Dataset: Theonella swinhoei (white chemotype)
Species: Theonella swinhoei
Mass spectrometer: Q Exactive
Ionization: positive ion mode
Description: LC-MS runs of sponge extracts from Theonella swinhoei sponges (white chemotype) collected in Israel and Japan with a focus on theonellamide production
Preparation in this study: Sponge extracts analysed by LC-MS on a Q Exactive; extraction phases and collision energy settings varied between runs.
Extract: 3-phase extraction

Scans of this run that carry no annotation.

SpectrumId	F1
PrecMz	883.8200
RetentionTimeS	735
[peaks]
(165.0702 242);
(166.0780 434);
(167.0820 59);
(179.0855 51);
(181.1014 660);
(182.1050 81);
(184.1122 68);
(191.0858 95);
(194.0730 179);
(209.0964 1000);
(210.1001 168);
(212.0063 54);
(214.0046 56);
(219.0919 83);
(226.1227 175);
(340.1621 45)
END

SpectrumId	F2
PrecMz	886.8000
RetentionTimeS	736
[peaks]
(165.0704 214);
(166.0780 370);
(167.0817 67);
(181.1013 538);
(182.1049 137);
(184.1125 121);
(191.0856 111);
(194.0732 166);
(209.0963 1000);
(210.0999 251);
(214.0052 58);
(219.0919 49);
(226.1229 276);
(806.3353 42)
END

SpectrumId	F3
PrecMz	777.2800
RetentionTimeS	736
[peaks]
(110.0717 44);
(120.0811 105);
(165.0700 100);
(166.0784 513);
(181.1014 652);
(182.1044 82);
(191.0856 75);
(194.0732 241);
(209.0964 1000);
(210.0999 74);
(214.0044 56);
(219.0915 43);
(226.1235 63);
(323.0151 48);
(456.8579 48);
(465.8046 49);
(474.0148 46);
(476.2061 49);
(695.0938 51)
END

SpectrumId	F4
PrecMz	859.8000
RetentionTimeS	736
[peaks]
(120.0811 163);
(165.0704 302);
(166.0782 474);
(167.0821 59);
(181.1016 752);
(182.1050 129);
(191.0860 124);
(194.0736 183);
(209.0965 1000);
(210.0997 127);
(219.0918 55);
(226.1226 148);
(623.2769 41)
END

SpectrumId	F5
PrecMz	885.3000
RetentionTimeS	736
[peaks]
(165.0703 274);
(166.0781 385);
(167.0816 82);
(181.1015 634);
(182.1051 97);
(184.1126 102);
(191.0855 96);
(194.0730 174);
(198.1279 42);
(209.0965 1000);
(210.1000 198);
(214.0055 75);
(219.0920 55);
(226.1230 199)
END

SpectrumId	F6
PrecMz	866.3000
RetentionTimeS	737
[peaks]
(120.0813 125);
(153.0700 42);
(165.0703 284);
(166.0781 546);
(167.0817 86);
(179.0852 42);
(181.1015 702);
(182.1049 104);
(184.1124 61);
(191.0856 132);
(194.0730 217);
(209.0965 1000);
(210.0998 174);
(214.0050 57);
(219.0921 87);
(226.1230 138);
(340.1626 60)
END

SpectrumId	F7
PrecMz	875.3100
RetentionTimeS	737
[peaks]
(153.0701 48);
(165.0702 285);
(166.0781 501);
(167.0816 74);
(179.0860 47);
(181.1015 732);
(182.1049 113);
(184.1126 65);
(191.0857 127);
(194.0730 222);
(209.0965 1000);
(210.0999 166);
(212.0072 61);
(214.0055 54);
(219.0921 79);
(226.1230 193);
(340.1628 80)
END

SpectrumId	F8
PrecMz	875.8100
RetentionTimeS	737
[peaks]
(165.0702 315);
(166.0781 476);
(167.0822 78);
(179.0853 46);
(181.1015 648);
(182.1051 108);
(184.1128 55);
(191.0858 134);
(194.0730 217);
(209.0965 1000);
(210.0998 179);
(212.0071 55);
(214.0054 61);
(219.0921 89);
(226.1229 157);
(340.1624 68)
END

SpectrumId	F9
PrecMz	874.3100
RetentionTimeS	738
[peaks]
(153.0700 42);
(165.0701 297);
(166.0780 502);
(167.0816 74);
(179.0856 48);
(181.1014 684);
(182.1050 111);
(184.1122 68);
(191.0859 133);
(194.0730 215);
(209.0965 1000);
(210.0996 179);
(212.0072 55);
(214.0050 59);
(219.0920 76);
(226.1230 175);
(340.1611 59)
END

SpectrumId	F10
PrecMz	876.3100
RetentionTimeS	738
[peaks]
(153.0701 45);
(165.0702 297);
(166.0780 521);
(167.0815 85);
(179.0852 47);
(181.1015 698);
(182.1050 115);
(184.1126 70);
(191.0858 116);
(194.0731 183);
(209.0965 1000);
(210.0997 167);
(212.0082 41);
(214.0050 59);
(219.0922 84);
(226.1230 181);
(340.1623 60)
END

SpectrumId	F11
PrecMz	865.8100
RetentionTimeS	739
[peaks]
(120.0813 132);
(153.0701 47);
(165.0701 295);
(166.0779 526);
(167.0814 83);
(179.0856 42);
(181.1014 662);
(182.1049 119);
(184.1119 53);
(191.0858 128);
(194.0729 224);
(209.0964 1000);
(210.0998 162);
(212.0072 49);
(214.0048 50);
(219.0918 93);
(226.1228 144);
(340.1626 64)
END

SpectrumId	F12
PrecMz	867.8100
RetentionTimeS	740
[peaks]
(120.0813 122);
(153.0699 53);
(165.0701 354);
(166.0780 555);
(167.0818 100);
(179.0855 50);
(181.1015 758);
(182.1050 158);
(184.1124 69);
(190.0978 40);
(191.0859 133);
(194.0730 245);
(209.0965 1000);
(210.0996 188);
(212.0071 47);
(214.0048 59);
(219.0920 87);
(226.1227 159);
(340.1635 68)
END

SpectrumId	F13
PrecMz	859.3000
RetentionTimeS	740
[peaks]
(120.0812 131);
(165.0704 274);
(166.0783 469);
(179.0858 55);
(181.1015 822);
(182.1051 139);
(184.1120 53);
(191.0859 151);
(194.0732 198);
(209.0963 1000);
(210.0995 197);
(226.1234 78);
(687.6873 42)
END

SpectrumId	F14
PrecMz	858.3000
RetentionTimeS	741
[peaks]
(120.0810 186);
(127.0985 49);
(153.0702 60);
(165.0702 359);
(165.1391 46);
(166.0779 406);
(167.0815 45);
(179.0858 51);
(181.1016 647);
(182.1052 149);
(191.0860 71);
(194.0732 207);
(209.0964 1000);
(210.1000 193);
(219.0925 55);
(226.1232 165);
(256.1784 56);
(340.1617 47)
END

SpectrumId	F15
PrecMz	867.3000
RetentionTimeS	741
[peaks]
(120.0813 142);
(153.0702 41);
(165.0701 339);
(166.0781 548);
(167.0816 87);
(181.1014 752);
(182.1050 128);
(184.1123 59);
(190.0777 42);
(191.0858 125);
(194.0731 225);
(195.0758 40);
(209.0965 1000);
(210.0999 175);
(212.0071 62);
(214.0058 57);
(219.0921 98);
(226.1226 146);
(340.1610 78)
END

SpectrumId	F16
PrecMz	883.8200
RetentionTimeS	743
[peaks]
(165.0700 214);
(166.0780 399);
(167.0826 57);
(181.1014 613);
(182.1046 96);
(184.1120 82);
(191.0856 116);
(194.0726 149);
(209.0964 1000);
(210.0999 172);
(212.0077 72);
(214.0053 60);
(219.0920 67);
(226.1230 199)
END

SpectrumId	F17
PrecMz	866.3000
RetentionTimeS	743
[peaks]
(120.0812 121);
(165.0701 322);
(166.0779 493);
(167.0816 80);
(179.0854 47);
(181.1013 728);
(182.1046 125);
(184.1125 61);
(190.0978 40);
(191.0856 134);
(194.0728 242);
(209.0963 1000);
(210.0996 169);
(212.0069 49);
(219.0918 98);
(226.1228 150);
(340.1604 61)
END

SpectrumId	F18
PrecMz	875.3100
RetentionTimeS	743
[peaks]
(165.0701 271);
(166.0780 478);
(167.0818 72);
(179.0854 43);
(181.1014 683);
(182.1051 87);
(184.1123 50);
(191.0858 109);
(194.0730 185);
(195.0768 43);
(209.0964 1000);
(210.0998 176);
(212.0079 45);
(214.0057 54);
(219.0912 84);
(226.1230 187);
(340.1635 57)
END

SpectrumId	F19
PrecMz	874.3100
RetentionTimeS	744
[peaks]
(153.0697 50);
(165.0701 284);
(166.0780 498);
(167.0816 63);
(181.1014 705);
(182.1051 106);
(184.1123 61);
(191.0857 114);
(194.0731 210);
(209.0964 1000);
(210.0997 157);
(212.0074 62);
(214.0049 62);
(219.0913 74);
(226.1227 174);
(340.1615 67)
END

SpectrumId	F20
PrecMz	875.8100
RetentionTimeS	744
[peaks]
(153.0698 52);
(165.0701 311);
(166.0779 457);
(167.0815 82);
(179.0859 46);
(181.1014 667);
(182.1049 111);
(184.1123 77);
(191.0855 125);
(194.0730 230);
(209.0965 1000);
(210.0998 152);
(212.0075 51);
(214.0053 56);
(219.0918 98);
(226.1227 192);
(340.1615 73)
END

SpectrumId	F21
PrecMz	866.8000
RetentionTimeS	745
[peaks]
(120.0813 137);
(165.0701 333);
(166.0780 569);
(167.0819 89);
(179.0856 54);
(181.1014 801);
(182.1049 106);
(184.1118 66);
(190.0975 42);
(191.0857 170);
(194.0730 225);
(209.0964 1000);
(210.0999 193);
(212.0072 53);
(214.0054 52);
(219.0919 112);
(226.1227 167);
(227.1262 42);
(340.1621 76)
END

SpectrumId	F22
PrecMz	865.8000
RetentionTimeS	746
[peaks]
(120.0811 138);
(165.0702 284);
(166.0780 472);
(167.0813 71);
(181.1014 723);
(182.1048 107);
(184.1123 62);
(191.0857 116);
(194.0729 200);
(209.0964 1000);
(210.0998 132);
(212.0072 46);
(214.0052 48);
(219.0920 80);
(226.1227 124);
(340.1618 57)
END

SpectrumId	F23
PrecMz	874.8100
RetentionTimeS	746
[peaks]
(129.0700 42);
(153.0696 48);
(165.0701 296);
(166.0781 492);
(167.0819 75);
(181.1015 700);
(182.1050 110);
(184.1122 55);
(191.0860 115);
(194.0731 223);
(195.0765 43);
(209.0965 1000);
(210.0997 191);
(212.0073 41);
(214.0058 58);
(219.0921 109);
(226.1230 178);
(340.1616 62)
END

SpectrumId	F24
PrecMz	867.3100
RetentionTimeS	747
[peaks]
(120.0813 111);
(165.0702 314);
(166.0780 520);
(167.0815 91);
(179.0863 51);
(181.1014 711);
(182.1051 101);
(184.1126 57);
(191.0857 122);
(194.0730 225);
(209.0964 1000);
(210.0997 189);
(214.0051 63);
(219.0915 78);
(226.1232 146);
(340.1620 86)
END

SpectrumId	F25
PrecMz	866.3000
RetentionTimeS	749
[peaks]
(120.0813 127);
(165.0703 310);
(166.0780 476);
(167.0821 83);
(181.1015 734);
(182.1050 113);
(184.1122 56);
(191.0861 116);
(194.0731 206);
(209.0964 1000);
(210.0999 159);
(214.0056 47);
(219.0922 74);
(226.1230 144);
(340.1612 49)
END

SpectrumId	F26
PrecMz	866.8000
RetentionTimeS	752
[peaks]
(120.0813 136);
(165.0702 272);
(166.0781 586);
(167.0821 46);
(181.1015 736);
(182.1047 83);
(184.1120 40);
(191.0859 162);
(194.0732 242);
(209.0964 1000);
(210.1001 185);
(212.0070 67);
(219.0917 83);
(226.1226 129);
(340.1616 45)
END

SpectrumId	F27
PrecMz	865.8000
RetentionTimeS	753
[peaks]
(120.0814 148);
(165.0702 364);
(166.0780 496);
(167.0822 88);
(181.1014 718);
(182.1046 132);
(191.0856 165);
(194.0731 205);
(209.0965 1000);
(210.0998 167);
(219.0927 73);
(226.1234 181);
(340.1623 79)
END

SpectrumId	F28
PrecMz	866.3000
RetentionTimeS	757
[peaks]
(120.0809 201);
(165.0698 414);
(166.0780 702);
(179.0849 66);
(181.1015 873);
(181.1338 61);
(182.1049 72);
(191.0865 103);
(194.0730 255);
(209.0964 1000);
(210.0999 211);
(212.0075 49);
(219.0934 62);
(226.1228 220);
(326.9284 47);
(328.6728 48);
(340.1628 50);
(410.1323 47);
(542.9793 55);
(600.4037 43);
(832.2828 61)
END

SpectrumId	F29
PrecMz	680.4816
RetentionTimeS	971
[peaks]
(57.0708 94);
(95.0863 49);
(184.0734 66);
(340.3575 40);
(383.1414 194);
(384.1431 42);
(439.2038 629);
(440.2073 183);
(495.2663 1000);
(496.2697 384);
(497.2741 63);
(551.3297 96);
(552.3328 46)
END

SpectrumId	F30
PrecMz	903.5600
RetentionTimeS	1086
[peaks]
(184.0737 316);
(459.2182 350);
(460.2260 1000);
(461.2312 401);
(473.2342 512);
(487.2550 194);
(492.2532 592);
(493.2630 220);
(505.2192 228);
(515.2455 365);
(519.2390 506);
(520.2447 303);
(531.2395 210);
(533.2554 471);
(547.2288 235);
(565.2386 214);
(567.2607 892);
(575.2670 466);
(576.2701 202);
(593.2775 401);
(626.2737 299);
(627.2822 773)
END

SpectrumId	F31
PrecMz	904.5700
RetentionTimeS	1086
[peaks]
(184.0736 311);
(459.2191 276);
(460.2260 728);
(461.2322 328);
(473.2353 337);
(474.2387 158);
(492.2543 351);
(505.2222 250);
(515.2457 285);
(519.2404 390);
(520.2438 292);
(533.2606 225);
(534.2631 165);
(565.2410 159);
(567.2614 1000);
(568.2664 278);
(575.2688 350);
(593.2755 226);
(595.2586 159);
(626.2720 311);
(627.2822 771);
(628.2837 260)
END

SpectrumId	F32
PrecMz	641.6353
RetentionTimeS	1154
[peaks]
(57.0707 16);
(60.0453 16);
(69.0707 16);
(71.0863 6);
(74.0609 5);
(81.0706 15);
(83.0861 14);
(85.1016 6);
(92.0837 7);
(95.0862 13);
(97.1020 12);
(111.1175 5);
(309.2792 17);
(354.3383 13);
(355.3409 13);
(389.3882 16);
(401.3871 11);
(415.4052 19);
(610.5921 6);
(625.6259 7);
(641.6352 1000)
END

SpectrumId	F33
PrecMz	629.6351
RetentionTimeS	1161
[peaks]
(57.0708 18);
(67.0552 6);
(69.0708 13);
(71.0500 10);
(71.0864 14);
(81.0706 14);
(83.0863 13);
(85.1020 11);
(95.0862 19);
(97.1017 12);
(109.1019 15);
(389.3883 17);
(390.3902 6);
(598.5942 10);
(599.5939 6);
(613.6216 15);
(629.6354 1000)
END

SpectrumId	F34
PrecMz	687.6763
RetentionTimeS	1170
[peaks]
(60.0452 48);
(81.0707 40);
(95.0862 41);
(115.0871 43);
(653.6353 341);
(654.6385 243);
(655.6499 1000);
(656.6539 537);
(657.6561 138)
END

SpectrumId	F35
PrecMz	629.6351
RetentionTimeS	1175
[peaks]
(57.0708 15);
(67.0550 11);
(69.0708 12);
(71.0500 11);
(71.0866 18);
(81.0706 12);
(83.0863 15);
(85.1019 8);
(95.0863 17);
(97.1018 12);
(375.3750 10);
(389.3894 26);
(390.3917 9);
(417.4218 11);
(598.5964 16);
(599.5927 11);
(613.6264 15);
(614.6110 9);
(629.6356 1000)
END

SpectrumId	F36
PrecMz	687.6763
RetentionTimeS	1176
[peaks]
(60.0453 40);
(653.6349 246);
(654.6388 164);
(655.6507 1000);
(656.6541 553);
(657.6567 119)
END

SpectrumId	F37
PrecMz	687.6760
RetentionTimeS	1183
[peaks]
(653.6361 187);
(654.6382 123);
(655.6506 1000);
(656.6541 525);
(657.6573 138)
END

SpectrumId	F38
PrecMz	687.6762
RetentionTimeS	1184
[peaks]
(57.0708 43);
(654.6386 100);
(655.6501 1000);
(656.6534 555);
(657.6570 178)
END

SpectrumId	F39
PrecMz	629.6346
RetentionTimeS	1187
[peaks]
(57.0707 18);
(69.0707 14);
(71.0500 11);
(71.0864 20);
(81.0706 14);
(83.0864 23);
(85.1020 11);
(95.0862 11);
(97.1018 14);
(109.1017 11);
(375.3737 12);
(389.3911 28);
(417.4181 13);
(598.5918 13);
(599.5984 12);
(613.6220 15);
(627.6274 40);
(629.6353 1000)
END

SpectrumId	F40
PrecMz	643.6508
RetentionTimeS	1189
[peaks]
(92.0912 10);
(309.2800 11);
(389.3892 71);
(415.4049 12);
(417.4198 42);
(612.6062 16);
(613.6089 24);
(627.6296 15);
(641.6353 121);
(643.6511 1000)
END

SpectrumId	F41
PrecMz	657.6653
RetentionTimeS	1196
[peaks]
(403.4044 13);
(417.4192 22);
(626.6268 25);
(627.6231 34);
(641.6462 13);
(655.6495 147);
(657.6661 1000)
END

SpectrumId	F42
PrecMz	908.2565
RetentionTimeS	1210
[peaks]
(73.0476 298);
(91.0581 1000);
(149.0449 83);
(167.0557 396);
(168.0562 64);
(221.0843 65);
(225.0429 300);
(226.0444 69);
(239.0954 368);
(240.0943 105);
(241.0921 70);
(285.0094 302);
(286.0107 66);
(299.0622 371);
(300.0631 99);
(301.0603 90);
(344.9767 66);
(355.0696 75);
(359.0287 354);
(360.0291 164);
(361.0268 96);
(537.2284 80)
END

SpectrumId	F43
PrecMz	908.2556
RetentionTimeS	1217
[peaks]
(73.0476 314);
(91.0581 1000);
(149.0447 103);
(167.0557 414);
(221.0835 58);
(225.0430 285);
(226.0439 68);
(239.0950 404);
(240.0951 104);
(285.0094 304);
(286.0106 78);
(287.0081 58);
(299.0615 388);
(300.0627 153);
(301.0607 77);
(342.9981 64);
(344.9782 75);
(355.0698 100);
(359.0280 408);
(360.0293 138);
(361.0265 85);
(537.2270 71)
END

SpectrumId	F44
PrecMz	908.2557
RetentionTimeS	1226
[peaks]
(73.0476 307);
(91.0581 1000);
(149.0453 137);
(167.0557 445);
(168.0561 72);
(221.0845 81);
(225.0432 313);
(226.0431 66);
(239.0953 377);
(240.0966 88);
(285.0099 305);
(286.0092 91);
(299.0623 379);
(300.0627 109);
(301.0606 84);
(342.9981 59);
(344.9775 75);
(355.0696 59);
(359.0285 378);
(360.0289 157);
(361.0262 125);
(418.9957 69)
END

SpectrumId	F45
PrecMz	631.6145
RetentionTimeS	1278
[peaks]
(376.3546 40);
(378.3732 162);
(390.3735 52);
(613.6037 1000);
(614.6066 499);
(615.6105 125);
(629.6351 668)
END

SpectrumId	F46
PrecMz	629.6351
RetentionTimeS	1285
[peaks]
(376.3570 40);
(378.3733 174);
(613.6040 1000);
(614.6064 522);
(615.6090 143);
(629.6349 812)
END

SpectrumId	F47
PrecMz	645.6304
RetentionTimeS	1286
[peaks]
(95.0858 50);
(390.3748 97);
(404.3901 116);
(406.4060 109);
(627.6187 1000);
(628.6232 505);
(629.6265 161);
(643.6520 246)
END

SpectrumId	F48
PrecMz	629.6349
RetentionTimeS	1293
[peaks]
(69.0707 35);
(378.3727 188);
(613.6036 843);
(614.6074 462);
(615.6103 94);
(629.6350 1000)
END

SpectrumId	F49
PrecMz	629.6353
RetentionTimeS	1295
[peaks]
(376.3582 32);
(390.3756 26);
(613.6037 602);
(614.6064 317);
(629.6351 1000)
END

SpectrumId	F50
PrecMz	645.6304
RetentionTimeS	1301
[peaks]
(57.0708 40);
(390.3726 44);
(404.3883 62);
(406.4043 183);
(627.6188 1000);
(628.6214 531);
(629.6256 120);
(643.6488 312)
END

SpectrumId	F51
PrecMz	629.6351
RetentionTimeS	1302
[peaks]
(378.3730 188);
(392.3889 43);
(613.6034 645);
(614.6072 304);
(615.6114 81);
(629.6347 1000)
END

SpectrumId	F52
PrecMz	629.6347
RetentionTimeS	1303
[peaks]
(57.0708 28);
(376.3577 24);
(613.6035 474);
(614.6061 232);
(629.6344 1000)
END

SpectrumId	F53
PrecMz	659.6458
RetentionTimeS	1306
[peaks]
(81.0707 65);
(404.3899 222);
(405.3907 67);
(406.4048 288);
(641.6348 1000);
(642.6379 555);
(643.6391 133);
(657.6667 241)
END

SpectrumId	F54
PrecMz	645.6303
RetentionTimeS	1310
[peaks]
(390.3708 63);
(392.3878 44);
(404.3872 92);
(406.4048 275);
(627.6186 1000);
(628.6217 519);
(629.6262 123);
(643.6515 414)
END

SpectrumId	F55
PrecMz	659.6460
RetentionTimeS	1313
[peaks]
(57.0708 62);
(404.3903 194);
(405.3900 76);
(406.4044 380);
(641.6344 1000);
(642.6378 637);
(643.6403 134);
(657.6636 251)
END

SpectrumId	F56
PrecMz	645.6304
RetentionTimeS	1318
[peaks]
(390.3745 44);
(392.3895 67);
(404.3900 47);
(406.4045 265);
(627.6191 1000);
(628.6227 496);
(629.6259 115);
(643.6513 516)
END

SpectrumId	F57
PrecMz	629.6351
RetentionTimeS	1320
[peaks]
(57.0709 9);
(69.0707 10);
(71.0865 12);
(85.1020 10);
(92.0837 11);
(125.0714 31);
(406.4052 21);
(613.6036 222);
(614.6068 116);
(629.6348 1000)
END
